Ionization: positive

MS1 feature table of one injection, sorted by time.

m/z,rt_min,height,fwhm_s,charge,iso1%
294.874,18.14,6.4e1,5,-,-
379.835,18.14,5.7e1,9,-,-
447.763,18.14,3.9e1,8,-,-
542.649,18.14,3.7e1,6,-,-
172.959,18.14,3.2e1,4,-,-
609.628,18.14,2.9e1,5,-,-
667.574,18.14,2.9e1,4,-,-
133.930,18.14,2.7e1,11,-,-
403.749,18.15,6.9e1,8,-,-
441.756,18.15,4.8e1,5,-,-
277.863,18.15,4.2e1,7,-,-
503.661,18.15,3.6e1,7,-,-
482.674,18.15,3.5e1,6,-,-
521.666,18.15,3.4e1,5,-,-
663.568,18.15,3.3e1,5,-,-
281.856,18.15,3.0e1,4,-,-
306.897,18.15,2.8e1,5,-,-
306.843,18.15,2.7e1,4,-,-
642.566,18.15,2.4e1,3,-,-
442.761,18.16,4.7e1,9,-,-
409.746,18.16,4.3e1,4,-,-
446.751,18.16,3.9e1,4,-,-
492.727,18.16,3.3e1,3,-,-
685.572,18.16,2.7e1,6,-,-
691.541,18.16,2.6e1,5,-,-
110.978,18.16,2.5e1,3,-,-
580.634,18.16,2.3e1,5,-,-
401.744,18.16,7.3e1,13,-,-
546.637,18.16,4.3e1,4,-,-
517.673,18.16,2.8e1,2,-,-
604.618,18.16,2.5e1,6,-,-
117.932,18.16,2.4e1,7,-,-
378.835,18.17,5.9e1,11,-,-
248.857,18.17,4.7e1,6,-,-
550.637,18.17,3.6e1,5,-,-
156.970,18.18,4.5e1,3,-,-
340.815,18.18,2.7e1,8,-,-
552.641,18.18,2.6e1,8,-,-
491.737,18.19,4.8e1,7,-,-
343.807,18.19,4.5e1,14,-,-
139.988,18.20,9.3e1,4,-,-
294.870,18.20,5.3e1,4,-,-
387.833,18.20,2.9e1,5,-,-
487.737,18.21,6.9e1,8,-,-
147.932,18.21,4.3e1,3,-,-
398.745,18.21,3.6e1,4,-,-
572.630,18.21,2.7e1,4,-,-
250.854,18.21,2.5e1,9,-,-
140.953,18.21,1.0e2,20,-,-
248.861,18.21,4.9e1,29,-,-
297.879,18.21,4.6e1,4,-,-
126.966,18.21,3.9e1,12,-,-
337.813,18.21,3.6e1,5,-,-
344.810,18.21,3.4e1,14,-,-
388.835,18.22,5.7e1,9,-,-
338.809,18.22,3.5e1,6,-,-
155.968,18.22,3.2e1,4,-,-
548.646,18.23,4.0e1,5,-,-
477.689,18.23,3.4e1,9,-,-
177.054,18.23,3.3e1,9,-,-
101.506,18.23,2.8e1,14,-,-
449.755,18.23,2.5e1,5,-,-
378.838,18.24,6.9e1,5,-,-
377.836,18.24,5.4e1,12,-,-
347.900,18.24,2.9e1,11,-,-
358.832,18.24,2.8e1,7,-,-
281.049,18.24,2.5e1,11,-,-
748.528,18.24,2.3e1,6,-,-
385.838,18.25,8.7e1,16,-,-
485.734,18.25,5.5e1,8,-,-
343.810,18.25,5.0e1,4,-,-
294.874,18.25,4.4e1,4,-,-
602.622,18.25,3.0e1,9,-,-
140.993,18.26,9.7e1,3,-,-
378.833,18.26,6.2e1,4,-,-
490.748,18.26,5.2e1,6,-,-
478.682,18.26,3.6e1,7,-,-
117.934,18.26,3.2e1,6,-,-
659.579,18.26,2.6e1,4,-,-
285.889,18.26,2.4e1,6,-,-
223.983,18.26,2.4e1,5,-,-
285.845,18.27,3.0e1,7,-,-
501.666,18.27,2.4e1,4,-,-
156.971,18.27,5.8e1,7,-,-
446.750,18.27,4.6e1,3,-,-
155.972,18.27,2.8e1,8,-,-
386.837,18.28,9.3e1,13,1,38
483.728,18.28,5.3e1,8,-,-
289.887,18.28,5.0e1,8,-,-
408.765,18.28,4.6e1,5,-,-
345.899,18.28,3.6e1,17,-,-
542.644,18.28,3.2e1,4,-,-
671.570,18.28,2.7e1,5,-,-
247.861,18.28,2.7e1,5,-,-
609.605,18.28,2.6e1,4,-,-
487.742,18.29,7.3e1,15,-,-
405.747,18.29,5.3e1,5,-,-
339.813,18.29,4.9e1,17,-,-
294.871,18.29,3.9e1,6,-,-
345.813,18.29,3.8e1,8,-,-
